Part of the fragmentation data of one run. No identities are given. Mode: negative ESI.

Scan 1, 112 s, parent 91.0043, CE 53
strong (>30%): 58.298

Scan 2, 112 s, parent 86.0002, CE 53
strong (>30%): 86.000
medium (5-30%): 51.829 54.355 63.531 66.243

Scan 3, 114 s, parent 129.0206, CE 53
strong (>30%): 85.030 101.025 129.021
medium (5-30%): 84.944

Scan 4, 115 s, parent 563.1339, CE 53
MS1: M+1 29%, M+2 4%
strong (>30%): 79.958 91.974 119.052 121.031 321.044
medium (5-30%): 132.152 140.912 148.138

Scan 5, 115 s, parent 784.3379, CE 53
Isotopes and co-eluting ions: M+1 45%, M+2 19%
strong (>30%): 79.958 93.035 119.052 121.031 321.044
medium (5-30%): 91.056 135.046 241.088 274.784 300.017 384.091

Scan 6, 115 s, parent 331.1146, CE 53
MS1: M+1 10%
strong (>30%): 89.025 91.976
medium (5-30%): 51.462 98.320 147.318 220.259

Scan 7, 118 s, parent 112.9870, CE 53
strong (>30%): 68.996
medium (5-30%): 51.446 64.183 66.610 76.236 108.821

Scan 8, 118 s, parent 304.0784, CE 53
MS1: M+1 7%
strong (>30%): 61.932 61.988 79.958 181.163
medium (5-30%): 91.011

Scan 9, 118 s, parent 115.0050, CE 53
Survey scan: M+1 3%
strong (>30%): 71.014
medium (5-30%): 54.190 62.483 65.530 74.356 77.389 88.345 89.701 93.140 93.398

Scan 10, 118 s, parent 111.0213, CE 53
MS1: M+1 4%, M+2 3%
strong (>30%): 111.021
medium (5-30%): 79.958
weak (<5%): 72.893 91.974

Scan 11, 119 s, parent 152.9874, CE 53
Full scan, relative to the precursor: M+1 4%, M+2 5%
strong (>30%): 79.958 80.966 96.961 152.987
weak (<5%): 72.887 73.095

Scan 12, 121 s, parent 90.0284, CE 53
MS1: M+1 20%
strong (>30%): 90.028
weak (<5%): 52.835 67.334 67.874 72.017 82.172 88.013

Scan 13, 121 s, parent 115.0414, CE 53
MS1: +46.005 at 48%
strong (>30%): 50.873 53.004 53.391 53.922 71.014

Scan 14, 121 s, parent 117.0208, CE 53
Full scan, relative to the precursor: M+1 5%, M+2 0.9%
strong (>30%): 73.030 74.033
medium (5-30%): 100.013
weak (<5%): 56.022 74.065 91.974

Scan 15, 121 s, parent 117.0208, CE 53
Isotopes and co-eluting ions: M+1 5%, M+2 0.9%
strong (>30%): 73.030 75.034
medium (5-30%): 74.076 91.012

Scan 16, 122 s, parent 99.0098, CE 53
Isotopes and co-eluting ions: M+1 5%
strong (>30%): 55.019 91.974 99.010
medium (5-30%): 96.963

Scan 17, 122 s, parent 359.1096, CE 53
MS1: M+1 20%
strong (>30%): 71.050 80.081 103.853 117.021 135.886 180.848 248.185 312.861

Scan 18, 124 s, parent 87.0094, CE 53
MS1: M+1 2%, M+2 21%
strong (>30%): 63.617 80.168 87.009

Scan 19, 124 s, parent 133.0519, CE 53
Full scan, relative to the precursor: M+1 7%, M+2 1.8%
strong (>30%): 71.014 72.993 133.052
medium (5-30%): 75.009 75.060 89.025 119.053

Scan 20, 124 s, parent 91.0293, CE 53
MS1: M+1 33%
strong (>30%): 91.029
medium (5-30%): 52.068 65.673 71.389 71.842 72.843

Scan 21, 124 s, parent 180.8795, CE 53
strong (>30%): 57.976
medium (5-30%): 59.971 116.936 180.879
weak (<5%): 60.061 106.933 121.936

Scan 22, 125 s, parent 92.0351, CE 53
strong (>30%): 92.035
medium (5-30%): 53.639 63.695 65.528 89.837

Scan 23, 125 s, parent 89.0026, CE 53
strong (>30%): 71.014 87.009

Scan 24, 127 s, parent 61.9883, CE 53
strong (>30%): 61.988

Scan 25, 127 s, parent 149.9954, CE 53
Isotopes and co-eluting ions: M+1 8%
strong (>30%): 71.046 83.294

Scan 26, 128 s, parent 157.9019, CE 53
strong (>30%): 57.975 99.927 157.902
medium (5-30%): 89.076 91.975 131.923

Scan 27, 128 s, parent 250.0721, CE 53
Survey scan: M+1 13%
strong (>30%): 88.041 132.032 250.071
medium (5-30%): 54.957 91.973 99.088 115.005 157.877

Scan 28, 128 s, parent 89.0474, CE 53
strong (>30%): 71.014 87.009

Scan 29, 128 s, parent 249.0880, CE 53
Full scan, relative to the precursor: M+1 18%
strong (>30%): 79.958 80.966 120.047 187.089 239.000 249.087
medium (5-30%): 70.098

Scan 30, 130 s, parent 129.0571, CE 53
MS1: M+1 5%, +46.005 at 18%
strong (>30%): 52.109 56.402 57.416 62.253 64.553 72.237 107.075 129.057

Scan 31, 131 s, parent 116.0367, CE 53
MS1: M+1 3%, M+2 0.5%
strong (>30%): 74.025
medium (5-30%): 72.046 116.037
weak (<5%): 102.119

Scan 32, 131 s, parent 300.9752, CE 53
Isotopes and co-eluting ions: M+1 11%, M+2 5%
strong (>30%): 101.041 183.046 300.976
medium (5-30%): 79.958 110.985 179.224

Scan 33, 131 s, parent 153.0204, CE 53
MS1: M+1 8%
strong (>30%): 79.958 108.023 109.031
medium (5-30%): 80.966

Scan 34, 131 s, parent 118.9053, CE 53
strong (>30%): 74.181

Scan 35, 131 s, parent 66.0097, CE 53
strong (>30%): 66.010

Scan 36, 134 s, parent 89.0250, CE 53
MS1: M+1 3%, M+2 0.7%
strong (>30%): 89.025
weak (<5%): 71.014 87.009

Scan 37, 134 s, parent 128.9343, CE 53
strong (>30%): 58.391 74.478 78.682 91.973

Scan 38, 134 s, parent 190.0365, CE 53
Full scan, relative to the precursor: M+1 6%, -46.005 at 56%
strong (>30%): 57.027 91.973 143.024 167.049 170.901

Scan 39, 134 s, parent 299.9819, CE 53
strong (>30%): 79.958 80.966 91.977 101.041 102.044 184.049 299.981
medium (5-30%): 50.972 179.879 201.998

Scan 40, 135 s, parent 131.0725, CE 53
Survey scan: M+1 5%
strong (>30%): 57.087 83.072 85.067 110.148 131.073

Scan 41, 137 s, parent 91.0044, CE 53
strong (>30%): 55.119 56.266 62.121 74.031 79.938 85.809

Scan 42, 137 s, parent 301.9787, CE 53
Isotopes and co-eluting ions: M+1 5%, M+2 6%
strong (>30%): 79.958 91.974 102.044 184.050 301.978
medium (5-30%): 80.966 101.041

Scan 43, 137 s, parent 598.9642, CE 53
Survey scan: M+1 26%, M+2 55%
strong (>30%): 56.941 82.929 126.160 183.046 298.977 519.236

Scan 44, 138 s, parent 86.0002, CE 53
strong (>30%): 66.237 86.000
medium (5-30%): 57.081

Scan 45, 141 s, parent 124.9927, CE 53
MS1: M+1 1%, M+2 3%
strong (>30%): 96.961
medium (5-30%): 79.958 124.993
weak (<5%): 91.974

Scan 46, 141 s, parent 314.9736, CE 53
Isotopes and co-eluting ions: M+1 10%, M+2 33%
strong (>30%): 171.046 199.041 314.975
medium (5-30%): 68.998 79.958 104.024 224.048 232.096 259.962

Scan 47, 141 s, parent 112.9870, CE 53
strong (>30%): 68.996
medium (5-30%): 57.994 59.669 63.529

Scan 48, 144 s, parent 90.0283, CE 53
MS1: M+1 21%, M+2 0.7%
strong (>30%): 90.029
weak (<5%): 61.903

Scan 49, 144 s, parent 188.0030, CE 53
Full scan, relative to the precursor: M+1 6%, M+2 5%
strong (>30%): 79.958 108.047
medium (5-30%): 107.039 188.003
weak (<5%): 53.966 116.052 168.885

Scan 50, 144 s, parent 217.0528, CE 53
strong (>30%): 119.052
medium (5-30%): 79.958 93.035 115.022 137.062 187.043 217.051
weak (<5%): 71.014

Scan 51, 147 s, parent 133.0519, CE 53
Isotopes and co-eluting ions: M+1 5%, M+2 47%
strong (>30%): 57.034 133.052
medium (5-30%): 69.035 71.014 72.993 75.009 87.046 100.028 110.986

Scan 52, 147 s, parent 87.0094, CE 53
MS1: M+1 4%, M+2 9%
strong (>30%): 87.010
medium (5-30%): 52.392 52.542 60.412 75.671 82.659 84.405

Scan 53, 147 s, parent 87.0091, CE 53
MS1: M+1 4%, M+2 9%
strong (>30%): 80.361 87.010
medium (5-30%): 51.155 80.684

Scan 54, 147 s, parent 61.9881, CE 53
strong (>30%): 61.988

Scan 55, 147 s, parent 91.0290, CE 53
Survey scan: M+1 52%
strong (>30%): 91.029
medium (5-30%): 57.034 65.196

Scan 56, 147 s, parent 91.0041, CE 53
strong (>30%): 61.227 63.445 66.818 69.897 75.715 79.306

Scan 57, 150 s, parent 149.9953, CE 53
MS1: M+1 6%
strong (>30%): 63.920 65.945 68.016 149.996

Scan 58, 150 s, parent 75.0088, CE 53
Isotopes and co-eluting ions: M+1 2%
strong (>30%): 75.009
medium (5-30%): 54.599 55.683

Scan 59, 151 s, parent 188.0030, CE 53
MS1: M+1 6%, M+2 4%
strong (>30%): 79.958 109.050
medium (5-30%): 65.052 66.947 80.957 108.042 108.048 115.922

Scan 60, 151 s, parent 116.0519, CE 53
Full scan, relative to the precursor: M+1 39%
strong (>30%): 74.025 116.052
medium (5-30%): 70.684 84.511

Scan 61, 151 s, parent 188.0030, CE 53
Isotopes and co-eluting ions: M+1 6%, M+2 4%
strong (>30%): 81.954 108.047
medium (5-30%): 66.882 81.962 91.971 91.977 102.055 107.039 110.051

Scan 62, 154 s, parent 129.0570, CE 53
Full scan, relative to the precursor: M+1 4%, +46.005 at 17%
strong (>30%): 74.459 78.023

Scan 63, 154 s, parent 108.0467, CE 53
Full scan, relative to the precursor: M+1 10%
strong (>30%): 55.823 56.886 57.043 61.326 79.398 79.456 86.719 108.047

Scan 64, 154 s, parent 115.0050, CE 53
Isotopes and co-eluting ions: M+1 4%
strong (>30%): 71.014 91.973
medium (5-30%): 63.084 76.090

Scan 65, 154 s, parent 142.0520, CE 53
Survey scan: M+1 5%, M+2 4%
strong (>30%): 91.972 91.978 98.026 142.052
medium (5-30%): 102.036 134.968

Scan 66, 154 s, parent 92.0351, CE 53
strong (>30%): 92.035
medium (5-30%): 52.509 56.791 71.276 81.782 82.048

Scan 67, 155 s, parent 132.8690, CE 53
strong (>30%): 57.034 69.035 71.014 72.993 132.869
medium (5-30%): 75.009 87.046

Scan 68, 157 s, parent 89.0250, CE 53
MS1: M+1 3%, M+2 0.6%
strong (>30%): 89.025
weak (<5%): 71.014 87.009

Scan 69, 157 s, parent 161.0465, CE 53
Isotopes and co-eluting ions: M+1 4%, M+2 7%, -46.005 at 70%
strong (>30%): 57.034 87.010 90.969 91.974 91.979 99.047
medium (5-30%): 51.959

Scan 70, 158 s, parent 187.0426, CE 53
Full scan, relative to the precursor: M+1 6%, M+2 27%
strong (>30%): 115.022 187.042
medium (5-30%): 61.952 163.048

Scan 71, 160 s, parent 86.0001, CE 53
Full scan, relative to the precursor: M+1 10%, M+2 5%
strong (>30%): 86.000
medium (5-30%): 50.095 53.330 53.764 57.611 58.045 71.407

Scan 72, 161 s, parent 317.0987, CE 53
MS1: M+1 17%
strong (>30%): 65.038 90.073 91.976
medium (5-30%): 51.024

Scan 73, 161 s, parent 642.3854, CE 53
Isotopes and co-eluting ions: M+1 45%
strong (>30%): 61.988 579.393
medium (5-30%): 91.973 91.978 403.358
weak (<5%): 74.071 75.986

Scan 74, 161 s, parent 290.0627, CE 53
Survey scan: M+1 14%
strong (>30%): 91.976 139.028 211.241

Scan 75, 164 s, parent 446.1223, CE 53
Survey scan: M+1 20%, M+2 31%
strong (>30%): 64.014 84.027 90.020 91.977 342.951 446.124

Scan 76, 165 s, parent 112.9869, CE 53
strong (>30%): 68.996 91.976
medium (5-30%): 53.657 64.272 91.971

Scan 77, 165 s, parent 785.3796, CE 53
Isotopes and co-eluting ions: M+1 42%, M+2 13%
strong (>30%): 79.958 91.977 125.026 204.982
medium (5-30%): 80.966 97.030 109.013 250.282 256.909 289.925 616.460

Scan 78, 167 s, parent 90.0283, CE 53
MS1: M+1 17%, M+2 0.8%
strong (>30%): 90.028
weak (<5%): 54.207 69.720 85.599

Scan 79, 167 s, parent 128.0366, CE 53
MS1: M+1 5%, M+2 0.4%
strong (>30%): 128.037
weak (<5%): 82.030 84.046

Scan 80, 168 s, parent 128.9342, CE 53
strong (>30%): 84.944 99.009
medium (5-30%): 52.591 97.191 104.165

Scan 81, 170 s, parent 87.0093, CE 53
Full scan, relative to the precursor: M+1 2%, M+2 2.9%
strong (>30%): 87.009
medium (5-30%): 71.103

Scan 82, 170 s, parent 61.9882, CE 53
strong (>30%): 61.988

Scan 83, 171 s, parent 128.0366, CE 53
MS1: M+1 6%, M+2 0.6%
strong (>30%): 63.923 84.944 86.026 123.099

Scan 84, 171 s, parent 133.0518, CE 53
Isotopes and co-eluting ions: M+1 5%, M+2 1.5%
strong (>30%): 133.052
medium (5-30%): 57.034 68.928 69.035 71.014 72.993 75.009 87.046 91.976 111.088

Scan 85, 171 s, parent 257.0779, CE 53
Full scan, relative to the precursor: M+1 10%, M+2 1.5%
strong (>30%): 52.404 77.427 80.747 96.452 108.855 188.184 200.746

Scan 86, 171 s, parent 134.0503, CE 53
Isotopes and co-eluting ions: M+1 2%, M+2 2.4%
strong (>30%): 91.973 134.050
medium (5-30%): 60.670 64.738 72.303 75.859 125.379

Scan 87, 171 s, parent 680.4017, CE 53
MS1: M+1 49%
strong (>30%): 91.972 91.977 172.839 271.266 375.329 551.357

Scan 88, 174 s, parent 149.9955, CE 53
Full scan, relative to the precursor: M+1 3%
strong (>30%): 52.560 54.545 65.461 78.169 91.976 106.006 141.262 149.995

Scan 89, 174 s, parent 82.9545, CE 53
strong (>30%): 82.955
medium (5-30%): 66.959
weak (<5%): 50.964

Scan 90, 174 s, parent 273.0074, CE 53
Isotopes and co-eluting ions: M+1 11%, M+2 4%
strong (>30%): 133.031 134.039 178.028 193.052
medium (5-30%): 81.954 82.012 98.957 106.044 136.044 137.025 139.042 149.062 180.032 195.057

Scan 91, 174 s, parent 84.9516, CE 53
strong (>30%): 84.952
medium (5-30%): 68.956
weak (<5%): 52.961 58.889 59.947

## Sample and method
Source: Rattus norvegicus
Acquired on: Thermo Q Exactive Orbitrap
Preparation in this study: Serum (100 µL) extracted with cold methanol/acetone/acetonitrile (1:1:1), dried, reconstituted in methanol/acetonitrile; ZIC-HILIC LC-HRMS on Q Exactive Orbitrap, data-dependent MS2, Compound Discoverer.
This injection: treatment: vehicle (saline); time: 3 weeks treatment; material: serum; health: control (group housed); group: Control
Study: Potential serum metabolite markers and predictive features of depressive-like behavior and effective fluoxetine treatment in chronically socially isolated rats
